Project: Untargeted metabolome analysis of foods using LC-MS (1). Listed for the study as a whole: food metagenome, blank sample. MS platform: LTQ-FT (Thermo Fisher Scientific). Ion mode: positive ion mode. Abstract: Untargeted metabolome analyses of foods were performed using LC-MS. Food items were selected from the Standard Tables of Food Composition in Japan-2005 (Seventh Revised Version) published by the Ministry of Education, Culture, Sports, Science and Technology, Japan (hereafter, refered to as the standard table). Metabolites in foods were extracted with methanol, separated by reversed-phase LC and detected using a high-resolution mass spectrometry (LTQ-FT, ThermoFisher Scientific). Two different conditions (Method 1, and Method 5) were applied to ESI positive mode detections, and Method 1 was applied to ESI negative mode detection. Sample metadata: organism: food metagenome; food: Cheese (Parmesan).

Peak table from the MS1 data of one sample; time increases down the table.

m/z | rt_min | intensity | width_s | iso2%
465.504 | 50.21 | 2.8e5 | 17 | -
1241.782 | 50.21 | 2.7e5 | 12 | -
1125.866 | 50.21 | 2.6e5 | 26 | -
1241.446 | 50.21 | 2.6e5 | 14 | -
1490.033 | 50.24 | 9.0e5 | 19 | -
1489.431 | 50.24 | 8.0e5 | 14 | -
465.881 | 50.24 | 7.2e5 | 17 | -
745.405 | 50.24 | 6.8e5 | 12 | -
1424.552 | 50.24 | 6.6e5 | 12 | -
1400.107 | 50.24 | 4.9e5 | 20 | -
673.218 | 50.24 | 3.2e5 | 24 | -
675.747 | 50.24 | 3.2e5 | 24 | -
620.504 | 50.24 | 3.1e5 | 21 | -
310.349 | 50.24 | 3.0e5 | 16 | -
610.565 | 50.24 | 3.0e5 | 22 | -
620.697 | 50.24 | 3.0e5 | 17 | -
847.062 | 50.24 | 2.8e5 | 22 | -
1241.755 | 50.24 | 2.7e5 | 14 | -
1049.580 | 50.27 | 1.2e6 | 14 | -
1489.631 | 50.27 | 1.1e6 | 16 | -
1490.233 | 50.27 | 8.7e5 | 17 | -
1049.329 | 50.27 | 4.7e5 | 17 | -
1398.768 | 50.27 | 4.3e5 | 12 | -
466.006 | 50.27 | 3.9e5 | 17 | -
1425.053 | 50.27 | 3.8e5 | 12 | -
1289.870 | 50.27 | 3.5e5 | 12 | -
1139.843 | 50.27 | 3.4e5 | 10 | -
756.199 | 50.27 | 2.7e5 | 19 | -
1050.331 | 50.30 | 9.3e5 | 17 | -
1424.300 | 50.30 | 5.3e5 | 12 | -
935.526 | 50.30 | 4.7e5 | 21 | -
1399.771 | 50.33 | 6.8e5 | 20 | -
613.795 | 50.33 | 3.2e5 | 10 | -
789.144 | 50.33 | 3.0e5 | 20 | -
1399.439 | 50.36 | 7.7e5 | 17 | -
953.022 | 50.36 | 2.8e5 | 14 | -
658.714 | 50.41 | 8.1e5 | 24 | -
995.078 | 50.41 | 5.3e5 | 14 | -
1354.750 | 50.44 | 9.1e5 | 13 | -
1077.586 | 50.44 | 3.4e5 | 13 | -
731.892 | 50.47 | 5.7e5 | 11 | -
1347.152 | 50.47 | 3.5e5 | 11 | -
1077.836 | 50.49 | 4.8e5 | 13 | -
1078.336 | 50.49 | 3.0e5 | 10 | -
734.905 | 50.52 | 4.7e5 | 13 | -
1032.565 | 50.55 | 4.0e5 | 14 | -
256.833 | 50.55 | 2.7e5 | 7 | -
948.024 | 50.58 | 7.2e5 | 14 | -
1111.609 | 50.61 | 2.7e5 | 16 | 35
1355.070 | 50.64 | 5.6e5 | 20 | -
1045.340 | 50.64 | 2.7e5 | 15 | -
1016.554 | 50.67 | 1.4e6 | 15 | -
1355.717 | 50.67 | 1.4e6 | 9 | -
256.833 | 50.67 | 6.1e5 | 13 | -
1018.041 | 50.67 | 4.5e5 | 15 | -
1016.534 | 50.67 | 3.6e5 | 20 | -
995.297 | 50.69 | 8.2e5 | 17 | -
385.239 | 50.69 | 7.4e5 | 20 | -
1099.357 | 50.69 | 7.2e5 | 15 | -
1356.384 | 50.69 | 6.5e5 | 17 | -
1355.043 | 50.69 | 4.4e5 | 7 | -
385.247 | 50.69 | 3.4e5 | 18 | -
995.046 | 50.72 | 7.4e5 | 15 | -
1078.100 | 50.72 | 5.7e5 | 15 | -
1465.475 | 50.72 | 4.3e5 | 15 | -
994.796 | 50.72 | 2.8e5 | 18 | -
1078.601 | 50.72 | 2.7e5 | 16 | -
792.465 | 50.72 | 2.7e5 | 23 | -
927.016 | 50.75 | 3.4e5 | 13 | -
926.765 | 50.75 | 2.6e5 | 16 | -
1077.850 | 50.79 | 3.7e5 | 15 | -
1437.132 | 50.79 | 2.8e5 | 20 | -
1006.049 | 50.82 | 7.5e5 | 16 | -
1005.797 | 50.88 | 5.7e5 | 16 | -
1006.549 | 50.88 | 4.2e5 | 16 | -
484.795 | 50.91 | 4.4e5 | 18 | -
1330.092 | 50.91 | 2.8e5 | 15 | -
1329.894 | 50.94 | 3.8e5 | 15 | -
318.183 | 50.96 | 4.3e5 | 5 | -
1329.492 | 50.96 | 4.0e5 | 17 | -
1329.694 | 50.96 | 3.3e5 | 19 | -
1329.292 | 50.96 | 2.7e5 | 18 | -
477.259 | 50.99 | 5.9e5 | 12 | -
477.426 | 50.99 | 4.9e5 | 12 | -
318.295 | 50.99 | 4.0e5 | 12 | -
477.271 | 50.99 | 3.0e5 | 12 | -
715.893 | 51.02 | 8.7e5 | 14 | -
1430.783 | 51.02 | 5.4e5 | 12 | -
995.882 | 51.17 | 2.8e5 | 15 | -
922.044 | 51.23 | 5.4e5 | 20 | -
999.863 | 51.23 | 4.7e5 | 13 | -
1056.078 | 51.29 | 1.2e6 | 11 | -
1056.579 | 51.29 | 7.1e5 | 14 | -
1055.826 | 51.29 | 6.8e5 | 12 | -
1055.577 | 51.29 | 3.3e5 | 12 | -
327.072 | 51.35 | 2.7e5 | 9 | -
735.893 | 51.38 | 5.5e5 | 13 | -
1470.785 | 51.38 | 4.8e5 | 15 | -
490.592 | 51.41 | 6.8e5 | 13 | -
1177.429 | 51.41 | 5.6e5 | 11 | -
980.804 | 51.41 | 5.2e5 | 13 | -
1177.830 | 51.41 | 3.1e5 | 11 | -
1177.029 | 51.41 | 2.8e5 | 11 | -
490.423 | 51.41 | 2.7e5 | 13 | -
736.144 | 51.44 | 8.0e5 | 13 | -
490.759 | 51.44 | 5.9e5 | 13 | -
1177.629 | 51.44 | 4.9e5 | 11 | -
1177.229 | 51.44 | 4.8e5 | 11 | -
327.073 | 51.44 | 4.2e5 | 9 | -
327.184 | 51.44 | 3.4e5 | 8 | -
490.925 | 51.44 | 2.9e5 | 11 | -
1280.708 | 51.54 | 5.5e5 | 21 | -
853.805 | 51.60 | 5.9e5 | 19 | -
1371.259 | 51.60 | 5.3e5 | 16 | -
1280.206 | 51.62 | 4.0e5 | 19 | -
668.899 | 51.62 | 2.6e5 | 16 | -
526.777 | 51.68 | 1.1e6 | 13 | -
1163.176 | 51.71 | 6.6e5 | 12 | -
775.786 | 51.73 | 4.9e5 | 14 | -
867.537 | 51.73 | 3.0e5 | 19 | 13
580.314 | 51.73 | 3.0e5 | 14 | -
885.495 | 51.79 | 8.6e5 | 16 | -
1327.743 | 51.79 | 3.8e5 | 14 | -
579.566 | 51.97 | 2.7e5 | 17 | -
1158.570 | 52.00 | 3.4e5 | 22 | -
1167.154 | 52.10 | 7.6e5 | 21 | -
1223.185 | 52.13 | 2.8e5 | 20 | -
405.383 | 52.25 | 2.9e5 | 17 | -
717.390 | 52.28 | 8.1e5 | 15 | -
1215.410 | 52.28 | 3.7e5 | 10 | -
1215.072 | 52.31 | 4.0e5 | 14 | -
607.822 | 52.31 | 3.0e5 | 14 | -
270.263 | 52.31 | 2.8e5 | 12 | -
647.011 | 52.33 | 5.3e5 | 16 | -
1093.086 | 52.33 | 2.9e5 | 9 | -
330.134 | 52.57 | 3.2e5 | 23 | -
859.507 | 52.60 | 5.2e5 | 17 | -
1114.106 | 52.66 | 1.1e6 | 17 | -
1113.856 | 52.66 | 8.5e5 | 13 | -
912.992 | 52.82 | 5.5e5 | 15 | -
1149.665 | 52.82 | 3.7e5 | 19 | -
766.778 | 52.85 | 2.7e5 | 21 | -
1236.690 | 52.91 | 3.1e5 | 26 | -
824.793 | 52.97 | 3.1e5 | 15 | -
1387.663 | 53.04 | 4.6e5 | 11 | -
684.705 | 53.10 | 3.7e5 | 15 | -
1026.554 | 53.13 | 1.1e6 | 15 | -
989.528 | 53.13 | 4.6e5 | 16 | -
810.490 | 53.28 | 1.4e6 | 24 | -
818.001 | 53.28 | 3.8e5 | 26 | -
1153.129 | 53.28 | 2.8e5 | 14 | -
503.772 | 53.28 | 2.7e5 | 9 | -
1006.541 | 53.34 | 9.0e5 | 16 | 12
466.264 | 53.34 | 5.5e5 | 7 | -
810.992 | 53.37 | 4.6e5 | 26 | -
466.266 | 53.40 | 1.0e6 | 13 | -
310.853 | 53.40 | 1.0e6 | 17 | -
466.433 | 53.40 | 8.6e5 | 17 | -
310.965 | 53.40 | 8.3e5 | 17 | -
466.276 | 53.40 | 5.5e5 | 17 | -
466.443 | 53.40 | 4.6e5 | 17 | -
310.742 | 53.40 | 4.1e5 | 17 | -
311.076 | 53.40 | 4.1e5 | 17 | -
699.903 | 53.43 | 1.4e6 | 17 | -
699.402 | 53.43 | 8.2e5 | 17 | -
466.099 | 53.43 | 4.5e5 | 15 | -
699.653 | 53.46 | 1.4e6 | 15 | -
1092.645 | 53.49 | 4.8e5 | 22 | -
939.213 | 53.49 | 4.5e5 | 17 | -
786.474 | 53.49 | 3.3e5 | 19 | -
937.877 | 53.52 | 1.3e6 | 19 | -
1076.092 | 53.52 | 2.7e5 | 15 | -
883.569 | 53.68 | 3.7e5 | 17 | 13
956.772 | 53.78 | 1.4e6 | 20 | -
1140.611 | 53.78 | 1.2e6 | 14 | -
1275.029 | 53.78 | 1.2e6 | 18 | -
760.742 | 53.78 | 4.3e5 | 16 | -
1280.704 | 53.81 | 2.9e5 | 18 | -
957.525 | 53.85 | 7.8e5 | 22 | -
956.522 | 53.85 | 6.3e5 | 20 | -
868.979 | 54.05 | 4.4e5 | 13 | -
1341.735 | 54.16 | 6.4e5 | 19 | -
1006.551 | 54.20 | 7.4e5 | 15 | -
985.295 | 54.34 | 3.1e5 | 17 | -
996.045 | 54.48 | 2.9e5 | 15 | -
878.432 | 54.57 | 1.0e6 | 19 | 10
991.199 | 54.63 | 1.0e6 | 13 | -
855.962 | 54.63 | 3.3e5 | 16 | -
1455.312 | 54.72 | 8.3e5 | 16 | -
911.490 | 54.80 | 3.3e5 | 15 | -
1046.075 | 54.85 | 3.0e5 | 15 | -
232.155 | 54.85 | 2.7e5 | 24 | -
1338.185 | 55.06 | 1.5e6 | 12 | -
892.439 | 55.06 | 5.4e5 | 15 | -
1338.123 | 55.06 | 3.9e5 | 17 | -
297.614 | 55.06 | 3.4e5 | 10 | -
669.356 | 55.06 | 2.9e5 | 17 | -
1338.480 | 55.08 | 8.5e5 | 12 | -
446.406 | 55.08 | 5.3e5 | 15 | -
669.606 | 55.08 | 2.7e5 | 17 | -
1340.190 | 55.11 | 3.4e5 | 12 | -
446.237 | 55.14 | 3.4e5 | 15 | -
643.346 | 55.31 | 1.1e6 | 15 | -
298.111 | 56.15 | 3.3e5 | 29 | -
863.412 | 56.25 | 1.1e6 | 16 | -
1270.668 | 57.11 | 3.0e5 | 14 | -
847.447 | 57.11 | 2.9e5 | 16 | -
984.035 | 57.14 | 5.6e5 | 16 | -
540.311 | 57.14 | 3.6e5 | 17 | -
1079.615 | 57.17 | 7.0e5 | 16 | 15
1101.599 | 57.17 | 4.0e5 | 17 | 17
266.139 | 57.33 | 3.6e5 | 9 | -
691.900 | 58.79 | 6.8e5 | 16 | -
807.429 | 59.03 | 1.3e6 | 20 | 10
829.412 | 59.03 | 2.6e5 | 22 | 11
246.170 | 59.64 | 3.2e5 | 10 | -
246.170 | 59.88 | 1.3e6 | 22 | -
246.170 | 60.17 | 2.9e5 | 13 | -
929.491 | 60.28 | 6.6e5 | 19 | -
559.302 | 61.20 | 3.7e5 | 17 | 4
939.016 | 63.29 | 6.9e5 | 20 | -
404.206 | 72.13 | 3.7e5 | 23 | 2
387.180 | 72.16 | 3.2e5 | 21 | 3
790.378 | 72.16 | 3.2e5 | 18 | 10
254.089 | 73.08 | 6.1e5 | 18 | -
505.164 | 73.14 | 1.0e6 | 20 | 5
478.292 | 79.21 | 7.0e5 | 24 | 2
502.292 | 80.26 | 3.1e5 | 22 | 2
478.292 | 80.68 | 9.6e5 | 23 | 2
326.378 | 82.52 | 3.2e5 | 24 | 2
454.292 | 85.56 | 1.2e6 | 27 | 1
480.307 | 86.20 | 1.0e6 | 29 | 2
959.608 | 88.25 | 3.8e5 | 26 | 11
520.339 | 88.69 | 4.2e5 | 56 | 3
986.661 | 92.02 | 3.1e5 | 37 | 13
942.633 | 92.32 | 6.4e5 | 35 | 11
898.607 | 92.57 | 1.1e6 | 35 | 11
815.513 | 93.19 | 4.1e5 | 8 | 7
749.505 | 93.54 | 4.0e5 | 27 | 6
705.479 | 93.70 | 2.7e5 | 37 | 6
634.451 | 94.61 | 1.1e6 | 38 | -
590.425 | 94.86 | 7.9e5 | 34 | 4
546.400 | 95.11 | 3.2e5 | 36 | 4
324.289 | 95.40 | 3.4e5 | 26 | 2
301.273 | 95.46 | 7.3e5 | 29 | -
227.200 | 96.50 | 3.2e5 | 25 | 1
639.537 | 100.10 | 3.7e5 | 17 | 6
639.537 | 100.87 | 5.7e5 | 20 | 5
853.787 | 101.01 | 3.2e5 | 12 | 13
337.274 | 101.07 | 2.8e5 | 10 | -
287.258 | 101.43 | 3.1e5 | 17 | 1
255.232 | 102.24 | 5.9e5 | 18 | 1
887.807 | 102.39 | 4.8e5 | 11 | 15
667.569 | 104.06 | 4.6e5 | 17 | 6
532.384 | 104.49 | 4.8e5 | 14 | 3
523.324 | 104.49 | 3.1e5 | 14 | 3
282.279 | 104.96 | 8.0e5 | 8 | -
593.276 | 104.96 | 5.5e5 | 7 | -
594.564 | 104.96 | 4.3e5 | 8 | -
